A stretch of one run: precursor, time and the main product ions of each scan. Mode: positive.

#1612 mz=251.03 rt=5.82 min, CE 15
86.70 76 | 92.57 100 | 116.65 69 | 129.10 55 | 136.49 48 | 151.12 73 | 152.19 76 | 182.19 74 | 189.61 56 | 196.73 81

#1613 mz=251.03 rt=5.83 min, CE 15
64.77 52 | 72.51 56 | 105.97 48 | 122.95 46 | 156.96 46 | 183.51 70 | 204.49 48 | 217.27 46 | 246.09 100 | 251.03 72

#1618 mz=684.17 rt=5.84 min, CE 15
73.05 23 | 152.34 20 | 183.67 23 | 221.08 48 | 266.99 35 | 341.01 100 | 342.01 62 | 355.06 20 | 429.07 56 | 430.07 25

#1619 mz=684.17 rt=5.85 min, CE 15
147.06 46 | 266.99 65 | 267.99 35 | 281.04 33 | 281.04 38 | 341.01 91 | 355.05 58 | 429.07 100 | 430.07 32 | 684.17 36

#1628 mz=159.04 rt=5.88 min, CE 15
55.35 74 | 62.26 58 | 64.23 100 | 69.60 90 | 72.16 70 | 77.92 56 | 101.01 59 | 117.00 88 | 129.04 62 | 130.26 86

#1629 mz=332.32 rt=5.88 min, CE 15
91.05 37 | 122.96 11 | 138.95 33 | 159.04 13 | 194.97 10 | 201.00 8 | 240.26 56 | 241.26 17 | 261.05 8 | 332.32 100

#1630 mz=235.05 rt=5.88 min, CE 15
68.05 66 | 69.96 77 | 70.05 81 | 116.99 100 | 147.00 42 | 148.40 42 | 162.23 49 | 165.12 87 | 190.08 49 | 214.67 85

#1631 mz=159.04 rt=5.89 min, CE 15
61.01 49 | 62.99 27 | 97.01 19 | 111.02 82 | 113.18 29 | 117.00 100 | 118.00 45 | 129.04 69 | 141.04 19

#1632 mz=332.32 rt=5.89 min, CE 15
91.05 25 | 122.95 8 | 138.95 37 | 156.96 9 | 219.01 8 | 240.26 23 | 240.26 26 | 241.26 9 | 261.05 11 | 332.32 100

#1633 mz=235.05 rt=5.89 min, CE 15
56.49 10 | 66.98 16 | 118.08 23 | 128.27 24 | 138.95 100 | 156.96 14 | 184.11 16 | 192.61 12 | 194.97 14

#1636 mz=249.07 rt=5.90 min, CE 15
50.22 100 | 60.55 46 | 61.61 71 | 89.35 48 | 91.07 53 | 101.71 54 | 133.96 77 | 160.21 62 | 169.35 55 | 243.49 65

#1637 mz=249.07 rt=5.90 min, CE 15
73.57 56 | 77.22 42 | 85.88 80 | 107.97 49 | 132.93 85 | 157.35 56 | 157.77 51 | 215.47 100 | 249.07 55 | 249.16 42

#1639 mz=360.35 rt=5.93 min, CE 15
91.06 22 | 196.18 13 | 215.33 31 | 220.84 13 | 246.32 12 | 268.29 41 | 268.29 38 | 334.70 14 | 360.33 18 | 360.35 100

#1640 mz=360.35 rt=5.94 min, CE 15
91.05 34 | 114.80 15 | 246.98 18 | 258.31 12 | 268.29 49 | 276.49 14 | 311.45 12 | 323.27 14 | 345.70 15 | 360.35 100

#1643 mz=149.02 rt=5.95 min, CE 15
51.15 74 | 53.71 56 | 67.22 81 | 77.60 52 | 93.00 59 | 105.73 50 | 122.03 44 | 127.69 54 | 130.55 49 | 140.81 100

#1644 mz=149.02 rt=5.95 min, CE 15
78.98 35 | 94.90 70 | 111.09 26 | 113.00 48 | 135.01 100

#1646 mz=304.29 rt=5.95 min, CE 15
105.32 30 | 116.52 40 | 169.74 35 | 210.77 47 | 212.23 58 | 227.40 25 | 243.34 28 | 282.99 23 | 300.39 33 | 304.29 100

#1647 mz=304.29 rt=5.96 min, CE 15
91.05 82 | 152.11 62 | 163.43 82 | 170.97 66 | 212.23 64 | 217.13 86 | 227.36 100 | 304.28 75 | 304.29 69 | 304.68 100

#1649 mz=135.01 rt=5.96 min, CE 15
50.09 77 | 52.25 59 | 61.71 58 | 64.12 100 | 72.90 80 | 78.97 82 | 88.06 68 | 92.52 58 | 116.05 87 | 117.47 61

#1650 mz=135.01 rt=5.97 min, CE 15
52.56 59 | 71.40 71 | 130.13 100 | 132.08 63 | 135.01 69

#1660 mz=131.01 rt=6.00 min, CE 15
51.20 60 | 51.29 65 | 64.86 66 | 73.82 74 | 80.88 39 | 88.63 35 | 101.40 37 | 107.06 100 | 113.97 50 | 121.84 52

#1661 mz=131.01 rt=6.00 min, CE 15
53.08 100 | 86.05 78 | 103.00 50

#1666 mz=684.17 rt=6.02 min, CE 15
207.03 46 | 221.08 57 | 266.99 33 | 281.04 28 | 341.01 99 | 342.01 30 | 343.00 45 | 355.06 82 | 429.07 100 | 431.07 40

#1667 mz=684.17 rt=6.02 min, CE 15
73.05 23 | 147.06 28 | 185.86 16 | 207.03 15 | 281.04 15 | 341.00 100 | 342.00 44 | 355.06 40 | 429.07 48 | 430.07 56

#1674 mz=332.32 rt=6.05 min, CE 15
91.05 34 | 138.95 34 | 156.96 14 | 162.98 12 | 164.96 10 | 219.01 20 | 240.26 63 | 241.26 20 | 261.05 25 | 332.32 100

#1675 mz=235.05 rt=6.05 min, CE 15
82.79 31 | 114.74 22 | 138.95 76 | 176.13 36 | 176.98 61 | 180.22 40 | 189.00 22 | 199.91 37 | 221.14 100 | 235.19 28

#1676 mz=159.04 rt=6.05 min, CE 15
78.98 27 | 87.03 55 | 117.00 65 | 132.99 96 | 141.04 73 | 157.08 35 | 159.05 100

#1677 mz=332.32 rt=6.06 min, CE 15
91.05 27 | 92.06 8 | 122.95 7 | 138.95 16 | 141.15 10 | 164.96 7 | 240.26 68 | 241.26 9 | 261.06 7 | 332.32 100

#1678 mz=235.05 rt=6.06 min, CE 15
78.98 49 | 138.83 80 | 144.08 71 | 155.32 62 | 156.96 80 | 166.95 78 | 174.99 100 | 194.97 62 | 212.72 67 | 235.06 40

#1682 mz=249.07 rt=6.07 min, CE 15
72.47 60 | 135.15 95 | 148.18 73 | 153.47 64 | 161.82 100 | 200.11 87 | 204.93 59 | 217.49 71 | 226.28 89 | 230.10 80

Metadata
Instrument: Waters SYNAPT G2-S
